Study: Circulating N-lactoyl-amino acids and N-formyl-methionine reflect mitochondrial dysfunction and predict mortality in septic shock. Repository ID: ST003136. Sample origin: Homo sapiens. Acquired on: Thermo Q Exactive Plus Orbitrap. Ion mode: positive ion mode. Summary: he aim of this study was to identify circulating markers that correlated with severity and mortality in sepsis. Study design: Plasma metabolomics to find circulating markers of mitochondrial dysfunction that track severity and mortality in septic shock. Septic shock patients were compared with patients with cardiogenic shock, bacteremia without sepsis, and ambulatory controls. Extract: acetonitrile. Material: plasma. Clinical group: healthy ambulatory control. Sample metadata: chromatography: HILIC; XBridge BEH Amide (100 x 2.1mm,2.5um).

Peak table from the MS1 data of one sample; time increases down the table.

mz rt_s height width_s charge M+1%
325.017 189 2.9e5 6 - -
138.043 189 2.8e5 6 - -
96.922 189 1.8e5 13 - -
302.096 189 1.2e5 5 - -
273.084 189 1.1e5 5 - -
289.040 189 1.1e5 5 - -
202.086 189 1.0e5 26 - -
327.015 189 9.8e4 5 - -
265.116 189 5.1e4 41 - -
226.069 189 5.0e4 5 - -
118.068 189 4.1e4 44 - -
152.071 189 3.6e4 33 - -
144.081 190 3.8e5 10 - -
267.058 190 3.3e5 6 - -
82.945 190 2.0e5 13 - -
138.055 190 1.2e5 7 - -
190.050 190 1.1e5 26 - -
382.975 190 1.0e5 8 - -
404.957 190 9.4e4 8 - -
85.028 190 9.2e4 8 - -
481.067 190 9.1e4 6 - -
337.142 190 8.5e4 8 - -
220.108 190 5.9e4 25 - -
406.954 190 5.5e4 7 - -
484.304 190 5.1e4 6 - -
146.060 191 8.3e5 7 - -
80.948 191 6.3e5 11 - -
248.141 191 6.0e5 10 - -
118.065 191 6.0e5 10 - -
257.113 191 2.6e5 11 - -
130.065 191 2.4e5 11 - -
170.060 191 1.8e5 10 - -
176.070 191 1.4e5 11 - -
133.049 191 1.4e5 5 - -
251.101 191 1.1e5 4 - -
263.139 191 8.5e4 10 - -
122.096 191 7.2e4 50 - -
95.024 191 6.5e4 5 - -
143.072 193 1.6e5 8 - -
114.057 194 7.1e5 11 - -
274.201 194 3.3e5 12 - -
193.163 194 1.7e5 6 - -
72.044 194 9.5e4 12 - -
177.074 194 9.1e4 7 - -
152.022 195 3.7e5 7 - -
371.166 195 3.5e5 8 - -
370.171 195 2.6e5 8 - -
226.082 195 1.6e5 13 - -
92.037 195 1.2e5 32 - -
478.197 195 7.7e4 9 - -
172.119 196 8.8e5 10 1 10
339.141 196 3.1e5 11 - -
100.076 196 3.0e5 18 - -
86.069 196 6.9e4 8 - -
99.043 197 2.3e5 12 - -
258.108 197 1.5e5 11 - -
155.093 197 1.3e5 12 - -
71.048 197 9.9e4 13 - -
297.122 197 6.2e4 9 - -
227.113 198 5.6e5 9 - -
112.050 198 3.6e5 13 - -
86.071 198 3.6e5 9 - -
279.131 198 2.2e5 8 - -
256.300 198 1.6e5 110 - -
208.133 198 8.3e4 12 - -
285.083 200 2.3e5 11 - -
153.040 200 1.6e5 9 - -
302.196 200 1.6e5 12 - -
104.107 200 1.0e5 36 - -
330.227 201 2.0e5 12 - -
243.127 201 5.7e4 11 - -
122.096 203 4.8e5 6 - -
284.185 203 2.5e5 12 1 25
272.185 203 2.0e5 12 1 22
96.044 203 1.3e5 10 - -
239.091 203 8.4e4 10 - -
524.371 203 7.6e4 13 - -
113.071 203 6.2e4 75 - -
79.450 203 5.8e4 5 - -
240.071 203 4.7e4 14 - -
223.096 204 5.1e5 10 1 17
181.086 204 4.1e5 9 - -
312.130 204 3.6e5 9 1 13
229.082 204 1.6e5 9 - -
180.088 204 1.4e5 6 - -
111.055 204 1.3e5 96 - -
137.071 204 1.1e5 38 - -
607.058 204 1.1e5 25 - -
157.061 204 7.4e4 9 - -
230.140 204 5.9e4 31 - -
142.086 206 7.4e5 11 1 8
292.154 206 8.3e4 9 - -
160.133 207 5.5e5 10 1 8
114.128 207 2.9e5 8 1 10
257.149 207 1.5e5 10 1 16
585.270 207 1.1e5 8 1 35
133.049 207 9.6e4 6 - -
115.039 207 7.6e4 8 - -
79.006 207 7.5e4 6 - -
156.077 207 7.3e4 10 - -
